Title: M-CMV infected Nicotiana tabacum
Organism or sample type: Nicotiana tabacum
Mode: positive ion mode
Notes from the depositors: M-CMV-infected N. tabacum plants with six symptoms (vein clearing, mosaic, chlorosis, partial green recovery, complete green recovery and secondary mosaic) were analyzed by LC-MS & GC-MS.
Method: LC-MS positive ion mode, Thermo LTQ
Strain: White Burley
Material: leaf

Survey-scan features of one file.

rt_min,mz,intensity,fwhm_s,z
6.19,296.0,2.3e4,8,-
6.19,925.7,2.2e4,6,-
6.19,836.0,1.6e4,2,-
6.20,666.4,2.8e4,10,-
6.20,873.7,2.3e4,10,-
6.20,910.7,2.1e4,9,-
6.21,886.8,4.1e4,16,-
6.21,878.7,3.0e4,9,-
6.21,882.3,2.6e4,11,-
6.21,849.8,2.5e4,11,-
6.21,388.1,2.0e4,6,-
6.21,922.6,1.8e4,6,-
6.21,624.4,1.6e4,5,-
6.21,179.4,1.3e4,2,-
6.22,864.4,2.4e4,8,-
6.22,855.0,2.1e4,4,1
6.22,915.8,1.8e4,6,1
6.22,931.9,6.1e4,2,1
6.22,926.5,3.0e4,3,1
6.22,836.7,2.3e4,9,1
6.22,409.3,2.0e4,2,-
6.22,841.4,1.5e4,4,-
6.22,654.7,1.4e4,4,1
6.23,599.6,3.0e4,3,1
6.23,369.5,1.6e4,9,-
6.23,429.5,1.5e4,3,-
6.24,773.8,3.2e4,3,1
6.24,854.6,2.4e4,8,1
6.24,846.6,2.2e4,6,-
6.24,747.7,2.1e4,3,-
6.24,929.8,2.0e4,9,-
6.24,950.7,1.4e4,8,1
6.24,883.6,1.3e4,5,-
6.25,702.6,6.9e4,9,1
6.25,768.4,6.7e4,4,1
6.25,742.4,4.9e4,3,1
6.25,877.8,3.6e4,9,-
6.25,186.2,3.5e4,7,-
6.25,872.8,3.2e4,10,-
6.25,792.5,2.6e4,8,1
6.25,840.2,2.4e4,4,-
6.25,636.5,2.2e4,10,-
6.25,834.5,2.0e4,10,1
6.25,918.8,2.0e4,5,-
6.25,665.7,1.7e4,4,-
6.25,419.3,1.6e4,4,-
6.25,857.6,1.6e4,8,1
6.25,893.5,1.5e4,7,-
6.25,861.8,1.4e4,9,-
6.25,740.6,1.3e4,7,-
6.25,632.4,3.6e4,4,1
6.25,887.8,3.2e4,9,1
6.25,900.7,2.7e4,9,-
6.25,192.9,2.3e4,9,-
6.25,654.4,2.0e4,5,1
6.25,683.9,1.7e4,3,-
6.25,883.3,1.7e4,7,-
6.25,767.2,1.6e4,4,-
6.25,899.7,1.5e4,3,-
6.25,992.5,1.5e4,2,-
6.25,741.7,1.4e4,6,-
6.25,897.5,1.4e4,7,-
6.25,664.5,1.3e4,7,-
6.26,780.0,1.8e4,5,-
6.26,884.8,1.8e4,9,-
6.26,640.5,1.7e4,7,-
6.26,865.7,1.4e4,5,-
6.27,638.5,4.9e4,5,1
6.27,642.4,3.3e4,7,1
6.27,862.5,2.1e4,7,-
6.27,791.5,1.7e4,7,-
6.27,758.6,1.5e4,3,-
6.27,937.9,1.4e4,7,-
6.27,991.9,1.3e4,5,-
6.28,637.6,2.6e4,3,-
6.28,141.0,2.5e4,5,-
6.28,698.4,5.2e4,3,-
6.28,953.9,4.1e4,3,1
6.28,904.6,3.9e4,2,-
6.28,948.5,3.0e4,2,1
6.28,784.5,2.5e4,1,1
6.28,538.3,1.5e4,4,-
6.29,960.4,2.5e4,4,-
6.29,790.5,2.4e4,11,-
6.29,966.9,2.2e4,4,1
6.29,930.9,1.5e4,5,1
6.30,766.0,2.7e4,3,-
6.30,854.2,2.4e4,3,-
6.30,615.8,1.7e4,4,-
6.30,574.2,1.6e4,5,1
6.30,930.4,1.4e4,5,1
6.31,295.5,2.8e4,5,-
6.31,212.1,2.4e4,13,-
6.31,947.8,1.9e4,3,-
6.31,220.0,1.7e4,20,-
6.31,601.3,1.6e4,3,1
6.31,599.0,1.5e4,2,1
6.31,204.1,4.6e4,34,-
6.32,200.9,5.4e4,11,-
6.34,105.1,3.9e4,8,-
